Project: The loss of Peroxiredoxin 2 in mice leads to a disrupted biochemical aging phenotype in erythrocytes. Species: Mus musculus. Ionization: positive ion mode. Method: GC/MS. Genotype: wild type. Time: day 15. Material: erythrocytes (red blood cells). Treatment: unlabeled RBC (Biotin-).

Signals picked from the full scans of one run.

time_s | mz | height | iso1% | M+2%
1043 | 324.6 | 7.6e4 | - | -
1043 | 129.1 | 8.4e4 | - | -
1043 | 328.1 | 7.1e4 | - | -
1043 | 163.1 | 9.3e4 | - | -
1043 | 68.8 | 6.2e4 | - | -
1043 | 55.1 | 7.0e4 | - | -
1044 | 205.3 | 1.7e5 | - | -
1044 | 204.4 | 8.3e4 | - | -
1044 | 278.8 | 6.2e4 | - | -
1044 | 339.0 | 7.6e4 | - | -
1044 | 357.2 | 6.9e4 | - | -
1044 | 77.1 | 6.9e4 | - | -
1044 | 96.6 | 1.3e5 | - | -
1044 | 415.1 | 9.1e4 | - | -
1044 | 118.8 | 8.5e4 | - | -
1045 | 265.1 | 1.5e5 | - | -
1045 | 430.2 | 1.1e5 | - | -
1045 | 268.9 | 8.0e4 | - | -
1045 | 96.9 | 6.5e4 | - | -
1045 | 69.2 | 6.4e4 | - | -
1045 | 327.1 | 2.0e5 | - | -
1045 | 119.0 | 1.1e5 | - | -
1046 | 76.7 | 7.4e4 | - | -
1046 | 401.1 | 7.0e4 | - | -
1046 | 210.2 | 6.8e4 | - | -
1046 | 249.1 | 8.9e4 | - | -
1046 | 145.8 | 7.7e4 | - | -
1047 | 72.2 | 1.9e5 | - | -
1047 | 268.2 | 7.9e4 | - | -
1047 | 204.1 | 6.9e4 | - | -
1047 | 219.1 | 8.9e4 | - | -
1047 | 133.6 | 7.2e4 | - | -
1047 | 357.1 | 6.5e4 | - | -
1047 | 429.5 | 6.0e4 | - | -
1047 | 280.4 | 1.8e5 | - | -
1047 | 71.1 | 7.4e4 | - | -
1048 | 117.0 | 8.7e4 | 14 | -
1048 | 356.2 | 8.3e4 | - | -
1048 | 135.4 | 6.2e4 | - | -
1048 | 59.0 | 1.3e5 | - | -
1048 | 149.1 | 8.1e4 | - | -
1048 | 131.3 | 6.2e4 | - | -
1048 | 96.7 | 7.5e4 | - | -
1048 | 204.6 | 7.4e4 | - | -
1048 | 205.7 | 2.2e5 | - | -
1048 | 343.1 | 1.3e5 | 22 | -
1049 | 340.2 | 1.3e5 | - | -
1049 | 192.1 | 1.3e5 | - | -
1049 | 132.2 | 6.9e4 | - | -
1049 | 428.8 | 1.4e5 | - | -
1049 | 399.0 | 7.0e4 | - | -
1050 | 324.5 | 1.2e5 | - | -
1050 | 71.1 | 6.6e4 | - | -
1050 | 165.0 | 7.6e4 | - | -
1050 | 203.0 | 6.7e4 | - | -
1050 | 72.2 | 1.1e5 | - | -
1050 | 248.9 | 7.9e4 | - | -
1050 | 57.3 | 6.2e4 | - | -
1050 | 145.5 | 6.0e4 | - | -
1050 | 354.9 | 1.5e5 | - | -
1050 | 203.7 | 6.2e4 | - | -
1050 | 55.1 | 6.2e4 | - | -
1050 | 279.4 | 6.0e4 | - | -
1051 | 129.2 | 6.3e4 | - | -
1051 | 195.1 | 6.0e4 | - | -
1051 | 266.1 | 9.2e4 | - | -
1051 | 131.3 | 6.6e4 | - | -
1051 | 78.0 | 6.5e4 | - | -
1051 | 295.2 | 6.4e4 | - | -
1051 | 194.0 | 8.3e4 | - | -
1051 | 95.2 | 6.5e4 | - | -
1051 | 163.0 | 6.1e4 | - | -
1052 | 190.2 | 9.2e4 | - | -
1052 | 268.1 | 7.5e4 | - | -
1052 | 118.8 | 6.8e4 | - | -
1052 | 177.2 | 6.4e4 | - | -
1052 | 97.1 | 6.2e4 | - | -
1052 | 132.7 | 1.7e5 | - | -
1052 | 313.1 | 7.8e4 | 33 | -
1053 | 134.4 | 7.5e4 | - | -
1053 | 210.1 | 7.4e4 | - | -
1053 | 503.2 | 6.4e4 | - | -
1053 | 326.1 | 7.1e4 | - | -
1054 | 428.7 | 1.1e5 | - | -
1054 | 355.2 | 2.0e5 | - | -
1054 | 177.1 | 1.2e5 | - | -
1054 | 132.2 | 8.0e4 | - | -
1054 | 119.1 | 7.7e4 | - | -
1055 | 190.3 | 1.1e5 | - | -
1055 | 340.3 | 8.6e4 | - | -
1055 | 431.2 | 7.8e4 | - | -
1055 | 102.9 | 6.2e4 | - | -
1055 | 197.1 | 6.9e4 | - | -
1055 | 223.2 | 6.3e4 | - | -
1055 | 327.9 | 6.0e4 | - | -
1055 | 96.7 | 7.8e4 | - | -
1055 | 269.2 | 7.7e4 | - | -
1056 | 77.0 | 8.7e4 | - | -
1056 | 401.1 | 6.1e4 | - | -
1056 | 220.6 | 9.1e4 | - | -
